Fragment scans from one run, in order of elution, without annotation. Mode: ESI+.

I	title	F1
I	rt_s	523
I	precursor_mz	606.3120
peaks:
606.328	100,
606.385	1

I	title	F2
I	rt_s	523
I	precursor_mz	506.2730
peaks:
273.146	12,
305.169	30,
305.183	47,
306.185	13,
333.172	22,
337.201	35,
365.196	100,
397.225	15,
400.383	29,
401.382	18

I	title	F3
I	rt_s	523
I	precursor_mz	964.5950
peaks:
133.088	4,
175.093	3,
221.142	4,
270.170	3,
445.264	3,
730.293	3,
763.891	3,
947.563	13,
948.575	19,
964.584	100

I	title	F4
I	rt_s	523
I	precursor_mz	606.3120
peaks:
133.087	100

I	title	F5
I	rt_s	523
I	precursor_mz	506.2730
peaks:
105.072	15,
277.180	17,
305.177	63,
333.174	26,
337.202	31,
347.187	10,
365.197	100,
366.201	17,
397.227	12,
400.381	54

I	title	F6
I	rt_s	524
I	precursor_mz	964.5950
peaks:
133.092	6,
177.112	9,
221.144	7,
299.189	8,
445.259	6,
747.277	8,
867.184	8,
947.538	9,
948.600	6,
964.586	100

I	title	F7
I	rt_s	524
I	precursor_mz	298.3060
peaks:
95.086	12,
131.083	12,
158.074	12,
158.192	100,
186.222	87,
200.146	11,
202.133	15,
219.121	12,
223.142	11,
240.274	16

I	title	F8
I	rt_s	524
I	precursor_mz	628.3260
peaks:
628.341	100

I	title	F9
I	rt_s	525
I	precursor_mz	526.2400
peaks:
89.062	36,
105.066	32,
105.071	100,
121.067	60,
133.086	54,
133.094	56,
301.141	37,
328.262	42,
485.302	40,
509.375	31

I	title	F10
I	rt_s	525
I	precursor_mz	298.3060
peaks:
156.096	25,
186.227	26,
201.082	25,
238.159	25,
257.193	36,
267.047	24,
281.208	26,
282.055	47,
292.145	22,
298.304	100

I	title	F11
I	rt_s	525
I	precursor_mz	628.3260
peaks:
89.062	84,
169.113	100,
374.947	85,
430.296	87,
525.097	100

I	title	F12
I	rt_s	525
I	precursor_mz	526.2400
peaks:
105.067	43,
105.074	65,
121.065	100,
131.094	26,
133.083	46,
133.094	44,
149.103	50,
155.101	22,
270.169	31,
439.139	26

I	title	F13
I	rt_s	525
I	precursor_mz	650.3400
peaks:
337.181	100,
424.877	42,
610.324	46,
633.265	44,
633.343	48

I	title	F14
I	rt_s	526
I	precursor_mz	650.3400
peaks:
177.112	27,
337.172	54,
337.184	100,
389.253	23,
489.232	21,
543.549	19,
589.315	29

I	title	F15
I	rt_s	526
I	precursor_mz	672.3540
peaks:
333.169	4,
343.123	8,
353.134	8,
353.153	7,
359.110	13,
359.160	100,
633.243	6,
655.428	6

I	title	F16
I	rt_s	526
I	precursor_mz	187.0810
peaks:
91.054	24,
115.055	87,
115.062	24,
117.070	100,
128.061	27,
129.067	29,
129.073	47,
144.093	29,
171.082	26,
172.094	27

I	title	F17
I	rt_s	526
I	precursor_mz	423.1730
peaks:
107.086	14,
159.124	23,
210.091	17,
259.183	13,
320.284	35,
320.297	100,
321.302	34,
382.174	13,
383.175	26,
395.183	11

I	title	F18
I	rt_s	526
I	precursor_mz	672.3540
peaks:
343.137	18,
344.135	6,
353.126	5,
358.150	5,
359.097	9,
359.120	5,
359.159	100,
413.125	6,
421.674	4,
562.288	5

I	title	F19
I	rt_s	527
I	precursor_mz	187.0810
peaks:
91.052	13,
115.054	100,
115.063	31,
117.071	74,
127.055	17,
128.066	15,
129.072	44,
131.087	14,
143.089	14,
145.067	15

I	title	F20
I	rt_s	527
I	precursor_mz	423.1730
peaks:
95.087	13,
121.097	13,
143.084	19,
181.051	20,
223.094	24,
317.186	14,
320.296	100,
321.299	37,
343.135	23,
383.171	18

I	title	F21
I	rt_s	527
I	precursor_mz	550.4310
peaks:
105.073	17,
147.082	6,
191.114	7,
296.194	8,
356.351	12,
400.379	100,
401.386	10,
444.404	54,
445.418	8,
510.187	6

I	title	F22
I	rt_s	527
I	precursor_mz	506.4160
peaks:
305.179	9,
312.328	100,
313.338	21,
351.179	11,
356.342	12,
356.357	58,
365.196	16,
444.409	20,
475.905	9,
488.433	23

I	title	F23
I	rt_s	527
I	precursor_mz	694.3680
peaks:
207.060	100,
238.144	88,
265.108	71,
287.164	61,
571.351	64,
619.179	51,
619.203	60,
635.338	53,
653.317	75,
677.237	63

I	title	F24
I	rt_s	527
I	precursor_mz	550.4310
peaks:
262.188	4,
356.357	24,
357.360	12,
400.380	100,
401.388	13,
418.725	8,
444.407	29,
445.415	8,
488.421	6,
550.423	4

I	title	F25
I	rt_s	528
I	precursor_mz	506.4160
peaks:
259.136	13,
291.171	15,
312.329	100,
337.204	17,
351.178	17,
356.350	34,
365.198	35,
444.406	36,
488.431	22,
489.436	15

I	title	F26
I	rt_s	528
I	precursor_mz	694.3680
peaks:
105.069	49,
149.024	100,
207.060	44,
207.069	100,
413.119	58,
420.236	87,
442.301	49,
612.394	52,
619.184	74,
677.262	96

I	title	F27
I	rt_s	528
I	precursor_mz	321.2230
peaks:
89.065	25,
143.087	100,
143.099	24,
155.086	58,
157.107	28,
181.104	53,
185.134	51,
199.117	49,
213.129	43,
287.208	28

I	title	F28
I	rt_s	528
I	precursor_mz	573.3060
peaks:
89.064	30,
105.072	25,
133.089	21,
144.077	23,
163.115	23,
191.104	18,
394.204	33,
529.320	21,
536.364	21,
573.312	100

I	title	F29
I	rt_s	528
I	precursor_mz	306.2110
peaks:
105.076	5,
108.062	9,
121.102	6,
121.110	7,
131.084	9,
163.113	11,
194.118	100,
195.131	14,
250.183	9,
289.235	11

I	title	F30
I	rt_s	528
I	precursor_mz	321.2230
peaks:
89.061	27,
143.082	100,
143.091	79,
155.085	30,
157.099	17,
171.117	14,
181.103	46,
185.134	46,
199.112	29,
213.128	64

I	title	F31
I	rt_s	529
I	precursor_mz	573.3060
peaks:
105.070	68,
109.110	49,
198.161	46,
204.099	50,
211.068	46,
330.080	46,
404.184	100,
414.181	51,
458.380	51,
475.270	59

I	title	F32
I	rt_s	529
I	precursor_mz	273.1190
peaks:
143.085	8,
165.070	9,
165.078	6,
169.099	21,
171.083	10,
180.096	19,
185.133	17,
195.118	100,
196.118	8,
213.128	28

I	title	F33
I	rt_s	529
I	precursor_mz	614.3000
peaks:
77.049	86,
89.060	57,
102.076	70,
121.067	71,
133.085	74,
151.883	92,
193.123	42,
215.094	51,
311.194	52,
506.270	100

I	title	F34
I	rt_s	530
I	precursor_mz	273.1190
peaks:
143.092	11,
165.070	13,
169.100	19,
171.080	9,
180.091	9,
180.101	8,
185.132	18,
195.118	100,
196.123	21,
213.131	24

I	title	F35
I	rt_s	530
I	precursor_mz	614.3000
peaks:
105.072	40,
121.063	23,
133.087	64,
133.100	28,
245.142	15,
264.022	26,
400.719	46,
561.407	19,
573.239	27,
614.309	100

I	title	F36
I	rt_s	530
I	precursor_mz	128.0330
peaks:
76.033	4,
78.045	19,
78.054	9,
101.042	4,
102.047	100,
126.045	11,
126.055	9

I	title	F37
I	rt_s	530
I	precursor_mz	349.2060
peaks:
81.039	100,
173.099	48,
175.089	76,
180.176	57,
191.184	70,
230.191	55,
233.149	54,
250.150	90,
257.113	55,
261.113	65

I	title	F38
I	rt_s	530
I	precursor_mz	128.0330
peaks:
78.048	29,
102.044	68,
102.051	100,
103.050	17,
126.048	11

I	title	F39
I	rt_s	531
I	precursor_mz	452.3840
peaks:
154.125	5,
172.125	4,
172.136	7,
208.177	4,
254.213	100,
255.216	25,
345.158	4,
364.290	6,
413.237	4

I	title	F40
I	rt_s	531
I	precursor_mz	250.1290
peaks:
195.126	6,
208.117	8,
209.121	6,
221.119	100,
222.128	36,
234.128	8,
235.135	35,
235.146	14,
236.145	7,
250.133	8

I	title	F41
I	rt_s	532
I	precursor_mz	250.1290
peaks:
149.138	6,
208.112	16,
208.120	14,
214.068	5,
220.112	6,
221.120	100,
222.122	24,
222.135	11,
235.139	31,
236.135	6

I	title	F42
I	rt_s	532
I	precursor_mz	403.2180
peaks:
100.112	41,
100.117	100,
123.118	27,
124.070	33,
339.262	29,
339.295	31,
361.332	28,
362.236	27,
363.201	39,
385.237	98

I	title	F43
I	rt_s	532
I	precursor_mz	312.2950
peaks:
88.075	100,
102.091	34,
132.089	54,
153.132	40,
160.080	51,
160.091	51,
161.102	30,
211.138	30,
240.181	34,
296.113	49

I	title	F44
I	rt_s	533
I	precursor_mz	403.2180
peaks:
100.110	65,
100.116	100,
183.127	41,
258.174	32,
304.061	29,
357.207	34,
363.116	34,
367.226	52,
385.240	88,
386.239	29

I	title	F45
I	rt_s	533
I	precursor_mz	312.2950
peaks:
79.055	33,
131.085	50,
132.092	55,
142.081	67,
147.081	37,
157.100	44,
159.080	100,
193.173	37,
201.131	38,
207.120	36

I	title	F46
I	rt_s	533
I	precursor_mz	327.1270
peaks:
226.097	100,
227.105	29

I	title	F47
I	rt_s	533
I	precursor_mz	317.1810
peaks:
121.102	16,
149.098	68,
161.093	17,
175.112	100,
175.121	20,
189.129	37,
201.126	22,
253.200	12,
271.205	82,
272.216	31

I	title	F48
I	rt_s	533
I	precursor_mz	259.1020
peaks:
129.068	19,
129.077	12,
142.083	12,
143.085	22,
155.087	100,
157.065	16,
157.103	42,
171.123	13,
181.103	37,
199.113	51

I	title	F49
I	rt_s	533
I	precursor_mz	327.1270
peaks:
226.098	100,
227.104	30,
227.118	6,
228.118	4

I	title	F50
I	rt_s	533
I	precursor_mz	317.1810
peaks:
83.086	8,
147.117	13,
149.095	60,
149.105	23,
161.092	8,
175.114	68,
187.110	9,
189.131	19,
271.205	100,
272.217	18

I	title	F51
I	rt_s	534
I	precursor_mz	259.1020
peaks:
129.071	38,
143.086	34,
155.086	100,
156.093	10,
157.062	14,
157.101	38,
166.078	10,
171.117	31,
181.103	82,
199.112	92

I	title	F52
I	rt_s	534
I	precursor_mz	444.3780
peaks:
338.343	100,
339.345	9,
426.393	17

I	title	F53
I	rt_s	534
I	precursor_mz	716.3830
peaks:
117.052	35,
265.115	100,
415.199	52,
425.147	35,
451.691	89,
457.533	35,
471.165	40,
634.705	38,
647.411	34,
676.406	39

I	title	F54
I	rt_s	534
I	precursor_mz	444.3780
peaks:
338.343	100,
339.344	18,
339.362	4,
382.369	18,
426.396	5,
426.415	4

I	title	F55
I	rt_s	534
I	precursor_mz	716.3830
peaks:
144.076	86,
195.127	55,
211.139	58,
229.055	54,
265.115	66,
383.114	55,
522.219	55,
659.191	78,
673.532	57,
688.297	100

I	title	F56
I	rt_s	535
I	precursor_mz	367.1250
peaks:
105.070	8,
125.003	10,
126.026	9,
152.072	11,
171.080	8,
207.117	8,
326.148	12,
327.082	33,
327.158	100,
327.182	8

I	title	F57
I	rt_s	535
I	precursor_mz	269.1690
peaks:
71.087	5,
123.118	6,
168.997	7,
171.107	10,
184.114	6,
200.107	8,
212.141	6,
212.152	7,
214.126	100,
241.192	6

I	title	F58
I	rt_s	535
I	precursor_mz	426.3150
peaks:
71.087	19,
87.050	16,
89.061	100,
117.096	13,
133.078	13,
133.086	46,
307.070	12,
329.314	14,
345.154	11,
345.172	15

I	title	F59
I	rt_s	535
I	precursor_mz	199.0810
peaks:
93.068	16,
96.969	17,
128.055	16,
128.065	79,
129.069	100,
142.076	31,
155.082	33,
155.091	29,
157.066	21,
165.079	21

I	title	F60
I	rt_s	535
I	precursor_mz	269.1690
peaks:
93.072	8,
109.102	9,
123.122	9,
159.117	8,
185.126	8,
200.105	15,
200.119	13,
212.144	15,
213.151	8,
214.122	100

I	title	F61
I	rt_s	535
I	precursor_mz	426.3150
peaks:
85.101	13,
87.044	13,
89.059	98,
89.065	27,
133.088	100,
171.175	27,
177.116	59,
215.199	26,
318.246	15,
345.166	25

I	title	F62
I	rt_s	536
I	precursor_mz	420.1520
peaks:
149.007	32,
248.104	36,
321.178	100,
339.184	48,
339.196	60,
379.175	25,
379.199	29,
380.183	40,
402.170	49,
403.297	32

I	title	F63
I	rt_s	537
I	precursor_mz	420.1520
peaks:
121.063	27,
135.125	28,
177.092	44,
265.192	38,
292.209	33,
337.255	31,
339.186	100,
361.238	56,
379.197	38,
380.183	33

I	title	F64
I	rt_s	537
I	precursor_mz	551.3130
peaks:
121.104	7,
135.087	7,
184.078	13,
265.112	7,
338.166	9,
355.087	13,
394.727	8,
515.362	8,
534.342	16,
551.315	100

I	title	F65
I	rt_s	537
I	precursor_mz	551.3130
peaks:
105.070	4,
149.062	4,
270.201	4,
380.270	4,
394.242	5,
414.355	4,
484.239	5,
523.345	5,
531.293	6,
551.320	100

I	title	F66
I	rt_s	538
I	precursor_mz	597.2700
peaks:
110.035	10,
123.040	5,
210.088	100,
309.133	33,
311.147	19,
497.237	4

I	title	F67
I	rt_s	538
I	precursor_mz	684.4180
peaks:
152.106	36,
227.130	23,
252.195	100,
270.207	28,
396.256	19,
415.238	17,
496.324	55,
496.348	39,
666.418	42,
666.435	17

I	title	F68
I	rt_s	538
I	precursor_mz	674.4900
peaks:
115.073	9,
117.092	100,
175.134	75,
233.171	23,
233.185	11,
234.180	15,
291.218	10,
367.287	7,
657.472	7,
674.493	18

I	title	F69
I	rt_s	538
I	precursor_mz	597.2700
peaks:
210.087	100,
211.091	5,
309.131	32,
310.138	4,
311.147	21

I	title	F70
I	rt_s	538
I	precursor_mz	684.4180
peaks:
152.107	37,
227.126	34,
252.197	55,
396.236	15,
397.238	21,
415.232	16,
496.324	100,
497.325	17,
566.334	18,
666.431	14

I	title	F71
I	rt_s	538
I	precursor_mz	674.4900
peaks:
59.054	7,
115.074	7,
117.091	100,
173.116	5,
175.133	78,
233.174	26,
309.248	7,
349.251	5,
408.695	5,
658.492	5

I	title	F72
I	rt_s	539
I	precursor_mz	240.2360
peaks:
91.052	33,
91.058	23,
105.073	52,
128.061	26,
128.067	41,
131.095	27,
143.090	100,
171.078	26,
185.129	22,
185.139	29

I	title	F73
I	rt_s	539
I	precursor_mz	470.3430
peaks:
71.085	24,
89.062	100,
133.087	69,
133.096	71,
134.094	23,
153.060	29,
161.065	19,
177.114	37,
207.082	25,
470.345	35

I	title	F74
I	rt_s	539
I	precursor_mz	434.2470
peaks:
205.157	35,
205.167	17,
233.155	93,
234.158	13,
261.147	15,
265.181	66,
266.193	8,
293.176	100,
294.184	10,
297.206	18

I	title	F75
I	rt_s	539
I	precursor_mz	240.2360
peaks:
91.055	100,
105.076	17,
128.060	66,
129.070	45,
143.084	36,
143.092	29,
157.102	30,
171.080	63,
185.129	22,
185.139	38

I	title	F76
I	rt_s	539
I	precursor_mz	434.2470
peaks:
205.151	12,
205.164	35,
233.155	100,
234.160	8,
261.145	14,
261.159	9,
265.179	62,
293.176	97,
294.183	10,
297.210	33

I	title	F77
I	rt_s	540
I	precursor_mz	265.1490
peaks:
121.111	15,
149.024	12,
159.120	14,
163.116	15,
205.157	16,
235.130	46,
235.142	53,
236.144	15,
250.158	100,
251.163	15

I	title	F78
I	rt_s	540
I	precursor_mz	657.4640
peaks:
59.049	16,
115.085	8,
117.093	100,
175.135	51,
233.174	9

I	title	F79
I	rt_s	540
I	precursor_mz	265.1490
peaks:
91.061	23,
121.102	21,
145.103	21,
222.127	19,
235.130	63,
236.138	25,
249.151	29,
250.156	100,
250.167	44,
251.160	21

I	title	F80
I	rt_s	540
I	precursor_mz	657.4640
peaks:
59.049	8,
115.077	13,
117.093	100,
175.133	28,
175.143	25,
176.139	6,
233.177	13

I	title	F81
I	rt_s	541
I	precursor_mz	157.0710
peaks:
115.054	12,
128.064	24,
141.070	100,
142.077	59

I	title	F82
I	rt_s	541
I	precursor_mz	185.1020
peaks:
91.055	56,
115.056	20,
128.061	64,
128.068	12,
129.070	29,
141.072	100,
142.076	100,
143.084	47,
155.085	22,
156.093	29

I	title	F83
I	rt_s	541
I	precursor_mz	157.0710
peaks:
115.055	32,
127.054	5,
128.061	17,
129.066	6,
129.074	6,
141.070	100,
142.077	47,
143.086	4

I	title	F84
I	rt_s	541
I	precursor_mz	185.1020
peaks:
91.055	37,
115.054	16,
128.063	56,
129.069	19,
141.069	55,
141.079	20,
142.078	100,
143.088	14,
155.083	10,
156.089	19

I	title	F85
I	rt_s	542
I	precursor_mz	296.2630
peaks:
69.070	73,
81.069	46,
83.088	86,
85.102	81,
95.085	99,
107.091	41,
109.100	100,
123.118	75,
210.128	81,
239.235	52

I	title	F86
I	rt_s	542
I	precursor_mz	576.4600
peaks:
269.102	74,
311.183	48,
311.208	35,
338.345	100,
352.260	28,
367.147	29,
404.165	59,
516.302	27,
536.325	31,
558.466	38

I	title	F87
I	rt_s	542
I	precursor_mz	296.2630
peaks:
71.084	34,
71.088	35,
83.085	52,
91.053	31,
95.087	100,
109.103	75,
123.117	50,
133.110	42,
199.123	33,
210.127	66

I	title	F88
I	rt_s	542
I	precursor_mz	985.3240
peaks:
307.223	3,
381.144	3,
556.232	4,
626.432	5,
668.280	4,
721.206	4,
835.268	3,
871.795	6,
932.844	3,
985.314	100

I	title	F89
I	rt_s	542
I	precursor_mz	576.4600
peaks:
136.089	22,
139.914	21,
311.182	55,
311.192	37,
312.191	26,
338.346	100,
349.165	23,
404.224	37,
434.122	26,
474.226	32

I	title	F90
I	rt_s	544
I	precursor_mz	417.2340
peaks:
83.087	42,
135.111	40,
145.099	41,
189.128	93,
193.090	55,
247.135	100,
267.160	52,
301.179	35,
334.840	40,
381.258	44

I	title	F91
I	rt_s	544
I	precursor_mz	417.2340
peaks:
136.121	34,
163.154	36,
179.111	45,
206.000	100,
219.104	52,
257.201	48,
279.163	49,
334.184	39,
369.898	37,
409.333	33

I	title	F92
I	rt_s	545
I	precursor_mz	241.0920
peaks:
91.055	100,
105.074	37,
128.064	61,
129.070	48,
143.085	58,
143.093	25,
171.081	62,
172.088	30,
172.096	16,
185.129	19

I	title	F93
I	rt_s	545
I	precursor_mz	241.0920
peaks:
91.055	100,
105.072	27,
128.065	41,
129.066	27,
129.073	30,
143.086	77,
167.083	23,
171.082	60,
172.087	19,
185.140	33

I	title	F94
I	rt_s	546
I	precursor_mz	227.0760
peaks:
91.055	43,
128.064	46,
129.070	69,
142.080	19,
143.086	100,
165.069	27,
166.078	21,
171.079	16,
171.117	48,
199.115	22

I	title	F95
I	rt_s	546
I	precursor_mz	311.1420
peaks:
194.110	16,
208.087	16,
209.098	13,
222.105	24,
223.113	100,
224.114	13,
237.166	13,
265.154	23,
265.168	21,
266.162	12

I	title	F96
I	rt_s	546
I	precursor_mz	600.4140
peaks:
101.060	100,
159.102	6,
175.134	6,
217.143	4,
332.106	5

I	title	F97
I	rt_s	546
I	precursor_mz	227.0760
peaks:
91.056	48,
128.063	87,
129.070	66,
141.070	16,
143.086	100,
158.073	22,
165.073	22,
167.087	25,
171.081	18,
171.119	43

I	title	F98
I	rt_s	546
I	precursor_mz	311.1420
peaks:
107.070	25,
121.066	23,
194.119	27,
222.107	42,
222.115	23,
223.109	100,
223.123	48,
225.133	30,
265.159	58,
283.162	29

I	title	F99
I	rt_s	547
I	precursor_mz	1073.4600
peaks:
440.246	10,
492.231	8,
626.270	10,
643.250	5,
755.899	6,
1027.412	8,
1041.576	6,
1043.426	10,
1065.520	6,
1073.464	100

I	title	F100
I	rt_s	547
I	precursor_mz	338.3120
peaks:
109.101	5,
238.253	8,
256.263	100,
257.267	14

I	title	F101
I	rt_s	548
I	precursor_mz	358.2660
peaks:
88.042	81,
102.053	29,
193.106	22,
221.097	23,
221.136	49,
249.119	32,
249.135	100,
262.095	33,
298.273	93,
312.289	44

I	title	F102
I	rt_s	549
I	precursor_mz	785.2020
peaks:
149.023	10,
207.065	100,
208.068	6,
355.083	12,
413.123	67,
414.125	16,
619.182	27,
620.188	11,
767.195	13,
768.202	5

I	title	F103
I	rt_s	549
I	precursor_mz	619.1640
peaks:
149.024	94,
189.056	8,
207.066	100,
208.069	12,
229.091	4,
247.104	6,
355.082	24,
413.133	5,
561.140	12,
562.143	12

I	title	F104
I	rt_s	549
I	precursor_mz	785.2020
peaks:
149.023	14,
207.066	100,
208.069	9,
355.082	7,
413.125	94,
414.127	14,
619.180	32,
620.173	6,
620.197	6,
767.197	15

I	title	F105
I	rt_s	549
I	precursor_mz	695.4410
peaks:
249.233	39,
349.129	31,
357.143	57,
450.129	35,
566.390	100,
611.334	78,
636.357	72,
660.218	37,
677.368	51,
678.262	82

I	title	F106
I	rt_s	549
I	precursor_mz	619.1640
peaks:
149.024	100,
189.058	13,
207.066	92,
208.069	12,
247.097	16,
247.112	6,
339.088	6,
355.082	25,
413.129	10,
561.144	23

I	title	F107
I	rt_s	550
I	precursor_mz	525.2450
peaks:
110.034	17,
123.042	6,
138.069	5,
210.087	100,
309.131	15,
311.147	11

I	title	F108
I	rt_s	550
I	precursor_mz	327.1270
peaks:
86.097	70,
145.067	71,
149.133	70,
231.127	64,
240.151	65,
249.133	100,
251.145	82,
287.163	73,
287.188	64,
313.280	76

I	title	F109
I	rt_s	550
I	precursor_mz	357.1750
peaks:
91.053	36,
147.084	36,
178.158	54,
191.146	100,
219.138	42,
221.211	37,
247.140	33,
257.150	38,
270.039	32,
312.302	37

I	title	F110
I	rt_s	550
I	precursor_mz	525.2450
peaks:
110.035	16,
123.043	6,
210.087	100,
211.091	7,
309.129	10,
311.145	11,
311.156	5

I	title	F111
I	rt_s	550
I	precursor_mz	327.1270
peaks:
107.090	70,
145.038	38,
193.106	100,
216.145	45,
219.119	63,
221.131	45,
231.114	41,
235.115	41,
249.133	55,
268.303	90

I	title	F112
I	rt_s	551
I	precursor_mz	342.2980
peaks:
283.264	100,
284.268	13

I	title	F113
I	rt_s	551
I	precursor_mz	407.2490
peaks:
173.137	16,
250.180	12,
292.262	12,
319.264	45,
345.279	24,
367.161	11,
389.266	100,
390.265	22,
390.283	13,
407.243	12

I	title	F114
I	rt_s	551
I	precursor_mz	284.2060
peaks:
185.122	100,
186.126	18,
199.132	15,
213.149	11,
225.073	40,
251.172	15,
253.111	18,
266.193	46,
267.191	12,
268.139	13

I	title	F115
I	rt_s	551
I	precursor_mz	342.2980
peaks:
283.263	100,
284.271	13

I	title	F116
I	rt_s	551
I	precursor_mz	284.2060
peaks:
117.032	47,
131.089	41,
185.122	100,
198.126	43,
227.171	40,
239.089	75,
266.183	47,
266.198	78,
267.195	64,
268.126	47

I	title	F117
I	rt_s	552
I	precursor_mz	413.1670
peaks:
81.040	19,
149.020	44,
173.129	20,
221.099	18,
319.318	19,
340.297	19,
372.176	25,
373.213	18,
373.244	100,
373.260	77

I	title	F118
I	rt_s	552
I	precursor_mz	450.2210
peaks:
109.108	58,
122.068	96,
171.063	47,
335.208	40,
368.214	56,
368.298	72,
369.159	66,
389.307	41,
391.271	41,
410.257	100

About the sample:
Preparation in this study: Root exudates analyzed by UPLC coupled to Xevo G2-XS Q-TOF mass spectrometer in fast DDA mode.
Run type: pooled QC
Project: CoverCrop RootExudates LCMS/MS DDA
Repository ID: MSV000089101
